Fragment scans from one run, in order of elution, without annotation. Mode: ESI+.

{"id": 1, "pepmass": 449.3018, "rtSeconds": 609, "Mz": [97.1027,137.0623,139.1521,155.0084,167.0718,183.0416,201.0484,223.1059,225.0103,228.1263,245.0693,275.2094,301.1414,345.2293,390.7557,391.2018,391.9859,427.7397,428.2363,430.3264,447.2435,449.2961], "rel_int": [15,15,12,54,18,100,18,14,15,12,14,13,22,21,15,15,14,23,14,18,20,58]}

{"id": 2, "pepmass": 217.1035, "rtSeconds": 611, "Mz": [133.9310,134.9257,135.9071,174.1451,175.1355,192.9828,217.1033], "rel_int": [14,9,5,5,11,13,100]}

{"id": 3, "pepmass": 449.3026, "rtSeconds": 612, "Mz": [97.0957,111.0772,116.8962,133.0839,137.0625,155.0124,179.0713,183.0066,183.0412,201.0531,215.0599,221.1178,231.2075,236.2469,393.1616,408.1923,409.1839,409.3486,429.3398,429.7479,446.3325,449.3047], "rel_int": [11,10,11,8,9,32,9,9,100,21,11,14,10,12,10,9,15,11,21,11,12,20]}

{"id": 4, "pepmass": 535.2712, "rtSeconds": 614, "Mz": [81.0701,142.0279,318.8209,397.3708,419.2238,432.2319,433.2361,434.2376,447.2176,447.2495,448.2193,448.2457,461.2287,462.2413,463.0061,464.2845,476.2581,477.2616,507.2848,508.2827,533.2085,535.2689], "rel_int": [3,12,2,7,3,3,5,2,6,3,3,3,4,4,2,3,5,3,4,5,3,100]}

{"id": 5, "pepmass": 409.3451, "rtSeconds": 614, "Mz": [95.0869,121.1062,129.0849,137.1338,143.0858,147.1154,161.1323,169.0099,179.1411,190.1385,191.1355,201.1620,203.1782,204.1796,211.1470,217.1918,221.1744,228.1753,263.1550,299.2370,324.2621,409.3427], "rel_int": [18,9,9,8,8,15,22,9,11,8,8,9,12,9,18,10,12,9,8,23,10,100]}

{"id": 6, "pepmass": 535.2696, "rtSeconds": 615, "Mz": [113.1334,142.0240,151.1455,320.9280,325.0499,348.2579,397.3812,403.1840,433.2383,433.2721,434.2443,447.2128,448.2162,448.2531,463.2921,464.2822,476.2558,477.2205,505.2325,507.2824,532.4788,535.2704], "rel_int": [3,15,4,4,2,3,7,3,6,3,3,7,6,3,3,3,9,3,3,3,3,100]}

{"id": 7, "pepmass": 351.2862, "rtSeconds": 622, "Mz": [86.0952,119.0875,123.0788,124.0823,179.1413,189.1310,200.1371,213.1620,221.0917,237.1262,245.2334,247.2119,262.1772,267.2453,281.0880,293.1785,293.2091,331.2727,349.1667,349.2039,349.2782,351.2844], "rel_int": [3,2,3,2,5,2,3,1,2,2,3,2,1,2,2,1,1,1,4,1,26,100]}

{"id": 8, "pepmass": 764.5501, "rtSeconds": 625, "Mz": [126.0208,133.1031,184.0717,185.1024,185.1300,199.1413,208.0614,213.1654,302.1411,319.2450,337.2513,338.2559,365.2963,406.3316,462.2271,462.2679,480.2766,481.2781,498.2852,499.3005,703.4802,761.4827], "rel_int": [44,9,38,11,16,19,11,15,12,23,28,10,9,11,9,52,100,45,46,9,9,14]}

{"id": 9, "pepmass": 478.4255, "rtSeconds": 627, "Mz": [119.9557,120.0784,126.0233,137.0591,138.0632,245.2136,249.1313,417.3757,418.3734,419.3757,478.4256], "rel_int": [3,3,5,100,11,3,4,78,21,4,9]}

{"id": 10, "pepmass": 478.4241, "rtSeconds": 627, "Mz": [111.1154,137.0594,138.0612,151.0741,417.3736,418.3709,419.3853,475.3360,478.4183], "rel_int": [3,100,6,3,82,16,3,4,6]}

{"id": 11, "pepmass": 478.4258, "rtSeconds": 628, "Mz": [137.0592,138.0646,162.9011,417.3733,418.3755,419.3803], "rel_int": [100,4,3,83,14,4]}

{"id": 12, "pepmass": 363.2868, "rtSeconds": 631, "Mz": [136.1231,149.0226,153.0052,153.0898,158.0695,179.0370,200.0640,265.1168,296.7942,317.0613,325.1620,339.2121,340.2081,347.2118,352.2613,357.2248,361.0817,361.1499,361.3250,363.2873], "rel_int": [2,2,3,2,2,2,3,1,1,1,2,4,2,1,2,2,2,2,3,100]}

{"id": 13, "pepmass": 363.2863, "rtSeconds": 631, "Mz": [119.0839,123.0828,167.0074,171.0009,177.1299,179.0885,194.9905,219.0989,223.0535,265.1826,300.0637,319.2170,339.1917,339.2231,339.8152,357.2290,359.9291,361.2403,361.7168,363.2869], "rel_int": [2,3,2,3,2,3,2,2,3,1,2,2,2,3,4,4,2,2,3,100]}

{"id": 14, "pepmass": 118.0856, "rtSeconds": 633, "Mz": [117.9577,118.0860], "rel_int": [17,100]}

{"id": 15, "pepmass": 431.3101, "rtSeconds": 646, "Mz": [91.9969,109.1000,137.1352,160.1077,176.9542,189.1259,191.1020,213.0025,216.1271,216.1493,240.1611,267.0806,275.2779,285.2553,287.0877,331.1703,358.1805,375.2076,429.2989,429.3228,429.3683,431.3131], "rel_int": [4,3,3,4,5,4,3,3,4,4,3,3,3,3,4,4,4,3,3,3,5,100]}

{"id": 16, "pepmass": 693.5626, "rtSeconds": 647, "Mz": [101.0710,173.0202,184.0792,215.1395,223.1523,253.1032,272.9950,282.2746,313.2679,328.1539,335.2882,410.3010,476.3677,551.4907,563.6266,633.0320,673.2588,682.4122,691.1877,691.5238,691.8461,693.5655], "rel_int": [6,5,6,5,5,5,5,13,6,5,7,7,5,9,5,6,6,5,6,6,6,100]}

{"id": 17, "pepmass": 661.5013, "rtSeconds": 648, "Mz": [99.0682,123.0393,136.0828,161.1048,194.1019,202.0747,210.1342,282.1011,294.2906,320.0635,337.2372,338.2335,347.2450,348.2491,365.1603,491.5022,523.4762,524.5073,594.6502,601.7313,659.4930,661.4997], "rel_int": [5,5,6,5,6,6,5,6,7,5,84,8,6,8,5,5,12,9,5,7,10,100]}

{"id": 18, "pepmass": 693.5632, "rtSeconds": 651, "Mz": [109.0983,123.0423,161.1288,163.1512,174.0927,184.0735,200.9693,235.2372,277.2252,282.2787,313.3052,315.2821,333.2611,354.3308,355.3108,357.2665,358.2575,366.2074,551.5006,674.6439,691.4461,693.5649], "rel_int": [5,4,4,5,5,5,4,4,8,13,5,4,4,4,4,5,5,4,12,4,8,100]}

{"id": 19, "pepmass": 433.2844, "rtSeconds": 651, "Mz": [85.0998,151.0743,153.0591,177.0931,180.9769,187.0924,188.1055,203.1186,212.1534,214.1290,216.1350,231.1441,333.1570,333.1982,375.2041,377.2177,416.2528,417.2484,418.2608,431.1797,431.3141,433.2861], "rel_int": [5,29,6,6,6,8,15,10,6,8,19,12,8,6,17,8,10,14,9,6,18,100]}

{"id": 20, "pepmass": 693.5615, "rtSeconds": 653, "Mz": [124.0820,164.1470,188.0766,202.1659,205.2026,212.1453,256.9563,282.2788,297.2200,299.2529,313.2760,356.2641,369.2194,385.2747,551.5101,552.5009,553.4944,585.3114,690.5027,690.5444,691.4515,693.5614], "rel_int": [5,5,7,5,5,5,5,5,5,7,5,9,6,5,14,9,6,6,7,5,15,100]}

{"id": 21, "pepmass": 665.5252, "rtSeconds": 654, "Mz": [99.0832,184.0719,255.2273,289.7096,294.2845,297.2672,312.2815,326.2978,364.2798,506.4892,507.5081,522.4922,524.5010,525.5073,662.4501,663.5164,665.5197], "rel_int": [4,3,4,3,3,3,13,3,4,7,3,3,100,53,5,3,26]}

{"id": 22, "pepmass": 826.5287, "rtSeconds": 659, "Mz": [126.0216,127.0284,145.1028,161.1270,184.0719,199.1476,211.0618,213.1638,215.1768,320.2652,355.2549,361.1410,373.2672,413.2889,462.2668,463.2774,480.2786,481.2887,498.2883,597.4141,823.5472,824.6506], "rel_int": [31,23,21,20,96,20,17,21,20,15,28,16,24,19,69,17,100,41,26,31,18,29]}

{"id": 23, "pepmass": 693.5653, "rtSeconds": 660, "Mz": [98.1045,111.1021,176.0325,282.2781,293.2147,313.2671,323.6997,353.2787,355.2600,356.2635,374.2675,433.9636,452.3170,528.5084,551.5021,552.4974,605.4508,631.9312,675.5945,690.5017,691.4555,693.5624], "rel_int": [4,4,4,14,7,7,5,5,6,9,5,5,5,5,11,6,4,5,5,5,5,100]}

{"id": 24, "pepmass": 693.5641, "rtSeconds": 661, "Mz": [99.0838,111.0480,118.0884,119.0855,123.9420,138.0579,145.1000,157.1198,173.9564,199.1514,264.2553,282.2791,295.1217,313.2774,316.1894,355.2602,524.9260,551.5060,629.4012,691.4548,691.4999,693.5681], "rel_int": [5,4,5,4,3,5,3,4,3,3,5,4,4,3,3,5,5,8,3,4,9,100]}

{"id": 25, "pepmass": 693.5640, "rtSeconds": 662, "Mz": [104.1095,117.0926,177.1133,186.1285,211.9180,219.1054,282.2780,295.0095,340.1853,355.2652,356.2660,367.1526,395.9055,421.1810,489.8131,531.0505,551.5032,552.5053,646.8297,673.4996,690.5449,693.5640], "rel_int": [5,6,5,4,5,6,10,4,5,8,4,5,5,4,4,4,17,10,6,7,4,100]}

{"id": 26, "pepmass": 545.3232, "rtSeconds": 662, "Mz": [103.0371,120.1025,123.0371,137.0478,142.0230,165.0904,175.1317,195.0969,249.1353,261.0119,295.2517,301.8759,322.9844,323.1552,335.2740,417.3654,487.3550,489.2644,516.2947,542.4076,543.3828,545.3250], "rel_int": [5,6,6,8,5,23,5,4,5,5,5,4,6,5,5,8,5,5,7,7,11,100]}

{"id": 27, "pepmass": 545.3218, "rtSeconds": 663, "Mz": [99.0425,135.1169,137.0583,155.0878,162.1057,163.9950,166.0946,167.0871,184.8939,258.2593,341.1434,389.2439,396.7419,411.2140,417.3678,473.9946,478.1116,508.3764,516.2655,525.7291,543.4421,545.3229], "rel_int": [3,4,9,4,3,3,4,4,3,3,4,3,4,4,12,5,3,4,3,4,3,100]}

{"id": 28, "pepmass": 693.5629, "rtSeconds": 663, "Mz": [115.0740,199.1002,213.1658,229.1542,229.7895,253.1625,282.2768,285.9312,291.2118,307.2454,308.2457,314.2712,328.0739,391.2898,520.7828,549.4804,551.5046,552.4955,631.6676,636.5195,690.4803,693.5656], "rel_int": [3,4,4,3,5,4,10,3,3,3,4,3,4,4,3,4,10,7,3,4,3,100]}

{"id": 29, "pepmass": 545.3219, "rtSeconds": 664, "Mz": [98.0659,121.0977,122.1064,123.0397,137.0575,163.1115,171.1107,190.1259,220.0963,230.1201,263.1704,323.0131,399.2451,412.0022,417.3748,430.3809,511.1847,541.6411,542.4476,543.4196,543.6288,545.3241], "rel_int": [13,12,14,9,44,12,9,12,16,14,12,9,8,8,44,9,8,11,10,21,13,100]}

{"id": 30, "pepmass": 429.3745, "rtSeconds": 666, "Mz": [115.0735,135.0800,137.0941,165.0904,166.0913,179.1078,199.1559,253.0827,271.1489,409.3474,410.3439,427.2707,427.3499], "rel_int": [3,3,4,100,13,5,3,3,3,15,5,7,16]}

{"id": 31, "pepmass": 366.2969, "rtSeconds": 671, "Mz": [95.0837,97.1011,110.0433,123.0795,129.0877,133.0996,140.1105,141.1593,144.1385,177.1620,192.9995,199.1656,240.2330,243.2257,255.2336,261.2169,307.2395,307.2652,320.2723,330.1677,357.7493,364.2722], "rel_int": [57,50,75,77,65,60,55,65,50,50,92,72,52,100,60,50,65,52,55,55,52,62]}

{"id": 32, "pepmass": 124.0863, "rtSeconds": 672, "Mz": [116.9785,124.0873], "rel_int": [12,100]}

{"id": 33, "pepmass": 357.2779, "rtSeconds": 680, "Mz": [81.0682,122.1026,131.0794,143.9578,145.0921,160.1099,169.0984,175.1616,176.9709,185.1331,191.9795,197.1297,199.1429,201.1616,203.1893,212.1637,235.1755,237.9834,313.2961,339.2333,355.2436,357.2824], "rel_int": [15,14,12,15,19,15,19,14,22,15,12,26,14,22,17,14,28,15,13,25,15,100]}

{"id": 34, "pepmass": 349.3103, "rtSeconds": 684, "Mz": [95.0851,111.0417,123.0827,123.1147,137.0952,147.1098,151.1124,192.0756,202.0961,219.1390,249.0683,266.1748,314.3004,321.2305,331.1860,331.2943,347.1335,347.3005,349.3069], "rel_int": [3,6,9,5,8,7,5,5,6,5,6,6,9,6,8,7,9,8,100]}

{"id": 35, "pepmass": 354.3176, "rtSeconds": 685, "Mz": [75.0281,77.0309,88.1101,113.0766,117.0760,121.0679,135.1220,138.1181,153.1240,177.1276,178.0602,223.0968,259.2032,294.1295,312.3150,313.3308,327.2878,331.3042,333.9241,339.2873,350.3183,352.3578], "rel_int": [9,9,9,5,20,7,7,6,9,9,7,6,7,7,6,7,9,11,7,9,6,100]}

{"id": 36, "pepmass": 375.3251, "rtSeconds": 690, "Mz": [81.0722,100.1187,122.0948,123.0425,124.0463,153.0249,163.0657,167.1024,249.1859,257.2420,263.1817,298.2533,308.8982,332.8045,333.2791,355.2344,359.1426,372.8107,373.0901,373.1841,373.3132,375.3267], "rel_int": [5,4,4,47,7,5,4,4,7,4,5,4,5,6,4,5,3,7,4,5,4,100]}

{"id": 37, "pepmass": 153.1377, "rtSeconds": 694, "Mz": [115.9683,153.1394], "rel_int": [11,100]}

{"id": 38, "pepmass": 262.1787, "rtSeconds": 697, "Mz": [178.1267,189.0928,192.8748,202.9555,212.1034,245.1507,254.8297,262.1808], "rel_int": [8,5,3,6,6,6,4,100]}

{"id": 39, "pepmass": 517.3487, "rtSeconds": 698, "Mz": [95.0812,120.0807,155.0833,162.0055,199.1473,209.0841,231.0938,289.0074,315.2299,375.0534,385.2529,423.3927,455.3377,469.2417,487.3868,489.3636,499.3231,503.1078,514.5458,515.3148,515.3550,517.3521], "rel_int": [3,2,2,2,2,2,3,3,3,3,2,2,2,3,3,3,2,2,2,4,10,100]}

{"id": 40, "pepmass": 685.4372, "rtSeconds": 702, "Mz": [81.0308,165.0585,207.0665,216.0646,217.1034,237.2169,276.0944,355.3726,375.2591,389.2617,439.2599,476.3152,493.2679,497.2920,545.4586,553.3433,608.4009,669.5580,671.4855,683.5143,683.5662,685.4360], "rel_int": [2,2,2,2,2,1,2,2,2,2,2,2,2,2,3,3,2,2,2,2,1,100]}

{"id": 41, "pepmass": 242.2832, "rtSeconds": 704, "Mz": [85.0986,121.0971,183.1079,198.2258,202.8911,223.1787,225.2580,238.8839,242.2867], "rel_int": [12,7,4,4,8,6,5,11,100]}

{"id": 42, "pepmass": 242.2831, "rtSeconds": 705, "Mz": [167.9681,188.0816,237.9500,240.1109,242.2858], "rel_int": [6,9,6,9,100]}

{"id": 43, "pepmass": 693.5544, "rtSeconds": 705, "Mz": [161.0524,175.1081,253.2509,256.1895,284.2914,299.2605,308.3000,309.2967,321.2230,326.3076,353.2618,449.8184,534.5219,550.5205,551.5085,552.5329,553.5380,554.5398,555.5449,691.4725,691.5451,693.5560], "rel_int": [3,4,3,5,6,5,7,3,3,20,3,4,13,8,15,100,50,6,4,4,6,57]}

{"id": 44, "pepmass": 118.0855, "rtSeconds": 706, "Mz": [116.9681,117.9617,118.0852,118.1594], "rel_int": [12,11,100,4]}

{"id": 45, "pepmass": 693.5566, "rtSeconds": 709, "Mz": [184.0740,266.2820,280.2990,308.2932,322.3121,326.3022,327.3044,340.3160,387.2277,413.4352,516.5067,534.5234,535.5217,550.5161,551.5203,552.5328,553.5413,554.5326,690.4491,691.4529,691.5276,693.5582], "rel_int": [6,4,6,8,5,8,6,4,5,3,5,5,8,27,15,100,40,4,4,7,6,52]}

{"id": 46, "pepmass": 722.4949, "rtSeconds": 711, "Mz": [125.0024,137.1107,184.0733,327.0836,383.1394,439.2009,495.2638,496.2649,551.3241,552.3361,577.5155,578.5269,607.3917,608.3933,663.4507,664.4598,665.4581,685.4380,686.4432,719.4999,719.5699,720.5859], "rel_int": [4,4,39,8,17,19,22,10,23,6,8,7,22,9,32,11,7,100,30,5,11,9]}

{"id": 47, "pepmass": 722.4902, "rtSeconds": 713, "Mz": [184.0728,282.2773,327.0790,383.1381,439.2003,495.2640,551.3267,552.3295,577.5197,578.5196,583.4711,607.3929,608.3922,663.4556,664.4534,665.4590,685.4356,686.4378,687.4265,719.5798,720.5245,720.5899], "rel_int": [22,6,4,8,14,23,16,7,8,17,5,19,4,36,23,7,100,29,6,12,4,6]}

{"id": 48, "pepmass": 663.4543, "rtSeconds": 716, "Mz": [251.0461,307.1104,327.0788,328.0819,363.1722,383.1396,384.1464,439.2014,440.2037,441.2065,495.2664,496.2703,497.2647,551.3297,552.3347,553.3327,607.3921,608.3907,609.3941,663.4559], "rel_int": [9,5,30,7,3,34,8,47,10,4,73,13,5,87,20,6,46,16,3,100]}

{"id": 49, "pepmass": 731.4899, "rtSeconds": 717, "Mz": [124.9991,184.0731,185.0724,214.1121,235.0399,313.2748,355.2683,363.2141,482.3201,551.3369,587.5601,591.5460,592.5591,632.1184,663.4551,686.4353,687.4432,688.4448,689.4348,728.4990,729.5450,731.4810], "rel_int": [6,47,5,5,5,11,5,6,5,7,5,6,5,5,8,81,100,27,7,6,9,17]}

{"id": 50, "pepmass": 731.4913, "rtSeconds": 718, "Mz": [83.0484,86.0935,174.1330,184.0710,185.0733,227.1828,282.2802,313.2730,365.2081,397.3086,439.2036,572.5261,588.4982,607.4046,632.0746,663.4542,685.4349,686.4415,687.4407,688.4427,689.4493,731.4987], "rel_int": [4,5,6,21,6,6,5,4,6,5,11,5,4,5,5,6,5,67,100,20,5,28]}

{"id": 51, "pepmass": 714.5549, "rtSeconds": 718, "Mz": [135.1154,184.0726,251.2503,262.2515,263.2584,265.2541,308.2973,309.2994,313.2771,339.2927,516.4752,517.4874,534.4860,535.4915,538.5170,552.5215,556.5195,556.5482,577.5167,639.8708,696.5373,697.5305], "rel_int": [10,35,11,100,43,10,9,12,13,13,15,10,37,19,11,10,9,10,27,10,57,18]}

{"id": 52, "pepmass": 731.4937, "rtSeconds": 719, "Mz": [81.0713,101.9060,117.0690,158.0924,184.0719,185.0699,313.2769,349.1964,384.2182,439.2099,495.2737,501.5392,551.5085,564.4089,663.4706,686.4393,687.4417,688.4398,689.4469,728.5712,729.5273,731.4916], "rel_int": [4,4,4,4,26,5,7,4,3,6,6,3,5,3,5,64,100,27,5,8,5,23]}

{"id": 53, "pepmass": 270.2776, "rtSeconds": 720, "Mz": [91.9530,95.0841,168.1415,177.1685,181.0868,225.1114,227.8452,252.0940,253.1036], "rel_int": [100,95,87,66,87,34,34,53,71]}

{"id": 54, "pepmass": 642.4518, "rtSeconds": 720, "Mz": [216.1379,306.1430,321.2403,336.1561,347.2566,348.1730,349.1640,350.1689,362.1708,363.1766,376.1954,404.2202,472.2852,473.2906,609.4167,624.3708,624.4414,625.4378,626.4142,639.5688,640.4262,642.4505], "rel_int": [23,14,15,22,28,14,35,17,15,15,15,44,51,20,16,15,81,51,20,17,32,100]}

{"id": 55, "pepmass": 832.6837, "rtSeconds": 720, "Mz": [166.1123,167.1197,174.0977,184.0678,264.2660,265.2662,270.2838,282.2836,300.2886,313.2724,386.2775,616.5729,634.6163,635.6409,652.6282,653.6237,654.6323,670.6397,671.6356,829.5536,830.7424,832.6752], "rel_int": [7,7,7,13,15,6,6,42,12,6,8,8,16,7,71,23,8,100,31,6,5,14]}

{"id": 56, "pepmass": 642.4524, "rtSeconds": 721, "Mz": [174.0827,188.8444,201.1145,321.2393,325.2701,326.2760,334.1529,335.1524,336.1523,347.2539,349.1657,350.1846,364.1901,404.2180,472.2889,609.4102,624.4360,625.4435,626.4186,640.4334,640.9111,642.4603], "rel_int": [13,12,20,13,35,12,12,16,10,40,43,12,16,39,71,27,79,53,20,18,16,100]}

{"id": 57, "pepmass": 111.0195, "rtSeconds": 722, "Mz": [78.9972,88.0022,89.0004,92.9423,97.0092,98.0052,100.0117,106.0135,109.0206], "rel_int": [23,37,19,13,100,20,39,75,35]}

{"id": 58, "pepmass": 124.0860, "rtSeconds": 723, "Mz": [115.9650,124.0865], "rel_int": [5,100]}

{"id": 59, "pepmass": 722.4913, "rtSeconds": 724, "Mz": [184.0721,284.2929,327.0796,383.1394,439.2020,440.2049,495.2664,496.2686,538.5196,539.5198,551.3272,552.3317,556.5323,557.5341,607.3922,608.3951,663.4533,664.4557,665.4592,685.4348,686.4370,719.5819], "rel_int": [4,5,11,11,26,6,36,9,7,13,35,10,9,10,31,14,58,29,4,100,31,5]}

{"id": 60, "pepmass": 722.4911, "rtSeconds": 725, "Mz": [184.0741,284.2945,327.0786,383.1412,439.2035,440.2050,495.2656,496.2706,538.5186,539.5226,551.3285,552.3310,556.5284,557.5314,607.3903,608.3975,663.4532,664.4569,665.4594,685.4371,686.4409,719.5843], "rel_int": [5,11,12,17,30,8,39,12,15,19,35,10,22,26,37,11,72,29,7,100,33,7]}

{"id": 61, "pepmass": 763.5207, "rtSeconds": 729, "Mz": [101.0697,102.0709,184.0727,185.0745,259.1663,265.1066,282.0542,313.2721,354.9070,391.7786,495.2586,663.4617,759.5673,760.5876], "rel_int": [100,4,45,4,3,4,3,6,4,3,4,5,8,6]}

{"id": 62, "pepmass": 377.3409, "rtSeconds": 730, "Mz": [97.0674,100.9911,120.0813,127.0672,127.1490,149.1284,160.0360,168.1452,173.9167,187.0239,198.1857,201.1074,229.1951,249.0322,266.0754,273.2041,311.0993,331.2583,357.2800,375.2572,375.3032,377.3412], "rel_int": [7,5,5,4,7,8,7,6,6,6,5,4,5,11,7,6,6,7,7,9,12,100]}

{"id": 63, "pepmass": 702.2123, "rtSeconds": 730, "Mz": [184.0700,223.0625,224.0628,225.0435,266.9965,281.0541,285.0099,286.0086,297.0791,299.0635,300.0612,355.0674,357.0614,359.0245,371.1002,372.1032,429.0936,445.1229,522.5183,540.5267,698.9537,699.4570], "rel_int": [32,47,20,75,18,21,45,19,26,98,28,74,33,44,100,41,40,42,28,19,47,22]}

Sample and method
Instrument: maXis
Run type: pooled QC
Title: CalTech murine model autism study
